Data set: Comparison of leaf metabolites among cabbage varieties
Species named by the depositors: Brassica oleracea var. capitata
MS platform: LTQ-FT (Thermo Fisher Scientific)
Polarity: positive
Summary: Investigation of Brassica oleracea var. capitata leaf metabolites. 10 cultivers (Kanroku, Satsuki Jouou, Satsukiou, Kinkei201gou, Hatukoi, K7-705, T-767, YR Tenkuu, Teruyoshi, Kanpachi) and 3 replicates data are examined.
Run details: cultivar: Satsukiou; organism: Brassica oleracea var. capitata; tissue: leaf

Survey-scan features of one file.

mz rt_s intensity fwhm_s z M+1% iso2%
223.549 3250 5.6e3 14 - - -
766.532 3252 1.6e4 24 - - -
772.506 3252 1.5e4 19 - - -
1219.779 3252 1.4e4 91 - - -
1139.695 3252 9.2e3 9 - - -
767.512 3252 7.5e3 30 - - -
824.544 3254 1.8e4 72 - - -
1358.796 3254 1.4e4 17 - - -
1185.177 3254 1.4e4 7 - - -
711.496 3254 9.3e3 35 - - -
381.035 3255 3.7e4 7 - - -
308.000 3255 3.2e4 23 - - -
266.232 3255 1.5e4 38 - - -
716.567 3255 1.2e4 19 - - -
771.502 3257 2.5e4 27 - - -
766.508 3257 1.3e4 29 - - -
215.849 3257 7.9e3 17 - - -
766.584 3257 7.9e3 30 - - -
686.484 3257 7.6e3 22 - - -
377.050 3257 6.8e3 19 - - -
610.269 3257 5.5e3 9 - - -
309.998 3259 2.2e4 16 - - -
1357.795 3259 1.5e4 22 - - -
376.021 3259 1.1e4 10 - - -
780.566 3259 8.7e3 14 - - -
925.272 3259 7.7e3 39 - - -
587.467 3261 3.0e4 27 1 47 -
282.279 3262 1.8e4 15 - - -
539.641 3262 9.9e3 13 - - -
802.559 3264 1.2e4 32 - - -
359.747 3264 9.4e3 13 - - -
1372.381 3264 8.8e3 30 - - -
767.535 3264 8.6e3 22 - - -
780.528 3264 5.7e3 24 - - -
496.421 3266 1.3e4 12 - - -
381.035 3268 3.6e4 28 - - -
311.995 3268 9.8e3 48 - - -
539.602 3268 8.8e3 12 - - -
926.585 3269 4.4e4 17 1 56 -
309.997 3269 2.4e4 22 - - -
628.499 3269 1.1e4 10 - - -
787.477 3269 8.9e3 19 - - -
843.676 3271 1.8e4 50 - - -
235.174 3271 1.2e4 30 - - -
1139.693 3272 1.3e4 16 - - -
931.539 3272 1.2e4 21 - - -
585.451 3272 1.0e4 15 - - -
998.288 3272 7.8e3 33 - - -
540.612 3274 3.3e4 83 - - -
469.353 3274 2.2e4 13 - - -
236.186 3274 1.6e4 8 - - -
1384.401 3274 8.4e3 23 - - -
850.252 3277 2.0e4 101 1 71 -
1101.764 3277 7.1e3 18 - - -
452.395 3277 6.6e3 16 - - -
266.232 3279 1.2e4 18 - - -
844.671 3279 1.1e4 13 - - -
584.473 3279 1.1e4 13 - - -
777.233 3279 9.5e3 61 - - -
609.238 3279 5.9e3 16 - - -
729.527 3281 8.7e3 23 - - -
1383.399 3281 8.2e3 20 - - -
803.563 3281 8.0e3 20 - - -
1140.699 3281 6.2e3 23 - - -
780.553 3282 1.5e4 29 - - -
740.523 3282 8.2e3 17 - - -
630.190 3282 7.6e3 8 - - -
1294.759 3282 6.6e3 10 - - -
382.029 3284 3.0e4 73 - - -
376.021 3284 1.5e4 23 - - -
778.230 3284 9.7e3 28 - - -
352.259 3284 8.9e3 23 - - -
378.019 3285 1.2e4 12 - - -
1319.768 3285 1.2e4 43 1 68 -
842.672 3287 3.2e4 48 - - -
844.689 3287 3.0e4 45 1 63 -
309.997 3287 2.2e4 10 - - -
539.629 3289 1.2e4 23 - - -
612.208 3289 1.1e4 33 - - -
827.563 3289 7.9e3 29 - - -
1140.622 3289 7.9e3 10 - - -
540.447 3291 9.0e3 21 - - -
271.188 3291 6.2e3 16 - - -
939.601 3292 9.3e3 11 - - -
702.474 3292 7.7e3 18 - - -
494.120 3292 7.4e3 15 - - -
1126.731 3292 6.3e3 15 - - -
844.642 3292 5.4e3 26 - - -
1382.398 3294 7.9e3 13 - - -
842.627 3294 6.0e3 11 - - -
934.647 3295 2.9e4 23 - - -
1134.746 3295 1.1e4 40 - - -
1119.645 3295 8.7e3 15 - - -
727.330 3295 5.9e3 13 - - -
381.035 3297 3.7e4 17 - - -
496.118 3297 7.3e3 8 - - -
702.552 3297 6.0e3 10 - - -
541.273 3302 2.4e4 14 - - -
269.814 3302 1.9e4 8 - - -
269.811 3302 1.9e4 18 - - -
